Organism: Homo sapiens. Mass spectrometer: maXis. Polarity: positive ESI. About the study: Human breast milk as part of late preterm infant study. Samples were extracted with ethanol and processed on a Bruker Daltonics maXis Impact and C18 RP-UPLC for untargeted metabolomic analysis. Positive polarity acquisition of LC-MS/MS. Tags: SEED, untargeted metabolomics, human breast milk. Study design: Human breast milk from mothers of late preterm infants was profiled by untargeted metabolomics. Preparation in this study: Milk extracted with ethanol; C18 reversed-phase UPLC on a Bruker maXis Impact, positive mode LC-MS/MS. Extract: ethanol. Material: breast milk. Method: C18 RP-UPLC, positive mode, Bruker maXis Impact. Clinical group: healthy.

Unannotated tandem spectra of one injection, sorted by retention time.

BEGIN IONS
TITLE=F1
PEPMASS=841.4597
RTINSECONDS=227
358.1653 100
229.1206 93
719.3685 87
841.4594 85
245.1885 84
598.3022 71
719.8698 71
86.0975 63
201.1256 53
598.8045 47
471.2513 41
775.9108 36
243.1365 34
776.4133 34
720.3719 34
654.8462 32
797.4502 30
399.1562 29
215.1408 28
129.1030 28
641.2860 23
655.3480 23
END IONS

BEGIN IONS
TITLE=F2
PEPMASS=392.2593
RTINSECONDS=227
86.0975 100
199.1821 62
120.0818 53
166.0878 23
169.0990 18
279.1734 16
141.1037 9
227.1777 9
268.1689 8
87.1001 8
129.1042 7
200.1859 7
121.0849 4
84.0819 4
END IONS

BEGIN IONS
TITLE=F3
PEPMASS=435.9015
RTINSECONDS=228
120.0815 100
136.0766 78
129.1032 53
144.0666 36
166.0873 32
189.0889 22
86.0973 21
84.0815 18
199.0734 18
251.1052 14
152.1451 13
121.0855 12
126.0558 12
88.0403 10
171.0777 9
217.0825 9
314.1024 8
292.1691 8
257.2001 7
197.1672 7
129.0673 6
103.0545 6
END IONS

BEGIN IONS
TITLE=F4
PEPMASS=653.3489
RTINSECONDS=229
653.3489 100
189.0897 60
136.0771 47
129.1032 46
144.0667 45
332.1124 35
199.0727 35
217.0845 33
279.1728 32
166.0878 31
86.0975 27
314.1033 26
556.8093 25
120.0817 25
500.2691 21
500.7716 18
557.3104 16
292.1703 15
570.8091 13
257.1990 10
514.2682 10
199.1813 9
END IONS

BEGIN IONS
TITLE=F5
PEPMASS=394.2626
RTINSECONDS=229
120.0816 100
129.1035 52
169.0975 43
166.0874 29
141.1031 29
242.1887 18
86.0979 15
268.1700 14
355.2728 13
84.0817 13
325.1917 13
270.1833 12
254.1541 8
72.0824 8
70.0666 8
183.1504 7
121.0846 7
337.2656 6
211.1447 6
256.1676 6
197.1634 6
282.1867 6
END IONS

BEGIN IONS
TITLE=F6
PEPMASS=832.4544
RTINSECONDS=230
358.1645 100
245.1879 99
229.1209 98
710.8625 96
710.3622 87
86.0975 85
433.2505 71
829.4951 68
832.4543 67
589.2971 52
201.1248 49
129.1037 47
797.4528 47
589.7995 47
381.1448 46
243.1359 43
766.9075 41
471.2533 39
711.3667 39
215.1402 38
623.2770 38
830.4940 36
END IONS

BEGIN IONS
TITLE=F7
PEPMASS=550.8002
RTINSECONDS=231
230.1155 100
337.2274 41
136.0766 32
365.2217 25
183.1523 23
155.0822 22
235.1468 20
213.0893 16
252.1366 15
217.1349 15
245.1309 11
338.2303 10
231.1180 10
263.1431 10
133.0625 8
399.2053 8
70.0671 7
120.0819 5
240.1752 5
137.0795 5
129.1043 5
484.2941 5
END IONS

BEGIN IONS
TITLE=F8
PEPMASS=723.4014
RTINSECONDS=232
298.1425 100
201.1244 72
316.1530 64
411.2298 57
229.1207 49
429.2397 33
412.2288 18
542.3278 18
299.1444 17
295.1695 16
230.1226 13
317.1588 13
383.2350 13
433.2503 12
86.0981 11
202.1297 10
227.1759 9
173.1301 9
199.1801 9
314.2086 9
129.1034 9
401.2414 7
END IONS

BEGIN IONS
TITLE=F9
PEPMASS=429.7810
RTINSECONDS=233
129.1030 100
120.0821 87
166.0875 43
169.0986 36
426.3138 32
157.1355 20
268.1687 18
84.0820 16
313.2283 15
130.1076 12
185.1289 12
141.1016 11
121.0845 10
197.1645 10
229.1046 9
86.0973 8
242.1893 8
72.0813 8
240.1734 7
427.3227 7
149.0618 7
201.1088 7
END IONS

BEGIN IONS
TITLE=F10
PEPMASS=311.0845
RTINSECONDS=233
156.0780 100
156.0132 42
108.0453 36
311.0839 21
92.0505 19
245.1061 13
154.0628 10
218.0248 10
155.0701 8
173.0603 8
157.0802 6
230.0808 5
141.0553 4
125.0593 3
END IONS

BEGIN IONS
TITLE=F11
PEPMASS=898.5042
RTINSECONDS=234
185.1658 100
213.1624 98
775.9128 88
245.1888 87
898.5039 82
776.4136 76
471.2513 66
654.8459 55
584.3383 54
86.0970 43
832.4526 42
243.1371 42
832.9567 38
776.9171 38
342.2031 32
655.3461 30
246.1938 24
711.3864 24
711.8883 23
358.1639 23
833.4623 21
215.1424 21
END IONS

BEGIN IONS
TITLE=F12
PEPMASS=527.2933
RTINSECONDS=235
120.0819 100
233.1678 71
267.1373 61
166.0880 54
249.1261 36
261.1634 32
86.0972 30
221.1311 27
234.1702 19
396.1957 19
129.1027 14
268.1423 11
176.1088 11
277.1196 10
509.2852 9
185.1286 9
262.1689 8
397.1974 7
362.2112 7
186.0900 6
121.0847 6
201.1253 6
END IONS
